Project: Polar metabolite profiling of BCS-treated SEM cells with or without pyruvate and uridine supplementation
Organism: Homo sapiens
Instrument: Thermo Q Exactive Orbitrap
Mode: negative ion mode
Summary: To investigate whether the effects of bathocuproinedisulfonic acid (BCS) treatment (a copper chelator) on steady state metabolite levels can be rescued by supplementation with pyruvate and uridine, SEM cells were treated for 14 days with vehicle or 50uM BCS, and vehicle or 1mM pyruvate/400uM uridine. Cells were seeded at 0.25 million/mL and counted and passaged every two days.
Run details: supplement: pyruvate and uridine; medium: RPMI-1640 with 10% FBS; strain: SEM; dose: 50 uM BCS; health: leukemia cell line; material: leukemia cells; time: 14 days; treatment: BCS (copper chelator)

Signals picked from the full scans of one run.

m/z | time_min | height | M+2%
197.974 | 12.37 | 1.2e6 | -
418.963 | 12.37 | 1.0e6 | -
219.968 | 12.37 | 5.7e5 | -
138.986 | 12.37 | 5.4e5 | -
87.045 | 12.37 | 4.7e5 | -
154.994 | 12.37 | 2.8e5 | -
125.007 | 12.37 | 2.0e5 | -
96.004 | 12.37 | 1.7e5 | -
96.960 | 12.37 | 1.6e5 | -
317.946 | 12.37 | 1.4e5 | -
126.986 | 12.37 | 1.3e5 | -
124.998 | 12.37 | 1.2e5 | -
127.076 | 12.37 | 1.2e5 | -
253.944 | 12.37 | 1.2e5 | -
275.964 | 12.37 | 1.2e5 | -
235.942 | 12.37 | 1.2e5 | -
277.057 | 12.37 | 1.1e5 | -
402.011 | 12.37 | 8.6e4 | -
312.008 | 12.37 | 7.6e4 | -
481.977 | 12.39 | 9.3e5 | -
198.059 | 12.40 | 1.1e6 | -
136.994 | 12.40 | 8.9e5 | -
212.002 | 12.40 | 8.5e5 | -
197.967 | 12.40 | 3.7e5 | -
197.962 | 12.40 | 2.8e5 | -
381.049 | 12.40 | 2.5e5 | -
251.470 | 12.40 | 2.4e5 | -
503.946 | 12.40 | 2.1e5 | -
123.994 | 12.40 | 1.8e5 | -
122.025 | 12.40 | 1.7e5 | -
109.999 | 12.40 | 1.4e5 | -
144.111 | 12.40 | 1.4e5 | -
380.052 | 12.40 | 1.0e5 | -
229.976 | 12.40 | 1.0e5 | -
242.176 | 12.40 | 9.9e4 | -
238.870 | 12.40 | 8.7e4 | -
375.039 | 12.40 | 8.0e4 | -
226.018 | 12.42 | 6.1e5 | -
633.924 | 12.42 | 1.2e5 | -
440.945 | 12.42 | 1.1e5 | -
220.147 | 12.42 | 9.7e4 | -
297.083 | 12.42 | 8.6e4 | -
337.041 | 12.42 | 6.3e4 | -
505.934 | 12.42 | 6.1e4 | -
458.902 | 12.44 | 3.4e5 | -
364.991 | 12.44 | 3.4e5 | -
306.985 | 12.44 | 3.3e5 | -
257.981 | 12.44 | 2.3e5 | -
396.001 | 12.44 | 9.3e4 | -
359.044 | 12.44 | 6.8e4 | -
131.071 | 12.45 | 8.8e4 | -
241.145 | 12.45 | 7.7e4 | -
259.961 | 12.47 | 1.1e5 | -
182.009 | 12.47 | 1.3e5 | -
201.113 | 12.47 | 1.1e5 | -
482.979 | 12.47 | 9.2e4 | -
251.971 | 12.47 | 8.7e4 | -
227.021 | 12.47 | 8.4e4 | -
116.035 | 12.47 | 8.2e4 | -
251.165 | 12.47 | 6.9e4 | -
373.064 | 12.47 | 6.8e4 | -
85.029 | 12.50 | 4.3e5 | -
112.988 | 12.50 | 3.9e5 | -
304.079 | 12.50 | 3.3e5 | -
286.919 | 12.50 | 2.6e5 | -
83.014 | 12.50 | 1.9e5 | -
73.029 | 12.50 | 1.9e5 | -
153.988 | 12.50 | 1.6e5 | -
351.057 | 12.50 | 1.5e5 | -
349.041 | 12.50 | 1.5e5 | -
123.009 | 12.50 | 1.1e5 | -
214.985 | 12.50 | 1.1e5 | -
96.977 | 12.50 | 1.1e5 | -
155.071 | 12.50 | 9.7e4 | -
339.057 | 12.50 | 8.9e4 | -
113.061 | 12.50 | 8.6e4 | -
459.905 | 12.50 | 8.4e4 | -
462.066 | 12.50 | 8.3e4 | -
93.019 | 12.50 | 8.1e4 | -
127.040 | 12.50 | 7.7e4 | -
116.080 | 12.50 | 7.1e4 | -
269.212 | 12.50 | 6.9e4 | -
163.113 | 12.50 | 6.6e4 | -
354.961 | 12.50 | 6.3e4 | -
276.983 | 12.50 | 6.1e4 | -
163.025 | 12.50 | 5.9e4 | -
236.998 | 12.50 | 5.7e4 | -
99.009 | 12.52 | 4.4e5 | -
179.056 | 12.52 | 9.3e4 | -
286.068 | 12.52 | 7.5e4 | -
88.988 | 12.52 | 7.4e4 | -
224.028 | 12.52 | 6.3e4 | -
117.056 | 12.52 | 5.7e4 | -
319.031 | 12.55 | 3.0e5 | -
130.023 | 12.55 | 1.3e5 | -
113.024 | 12.55 | 1.2e5 | -
163.062 | 12.55 | 1.0e5 | -
159.103 | 12.55 | 7.1e4 | -
220.147 | 12.55 | 5.5e4 | -
139.023 | 12.57 | 1.3e5 | -
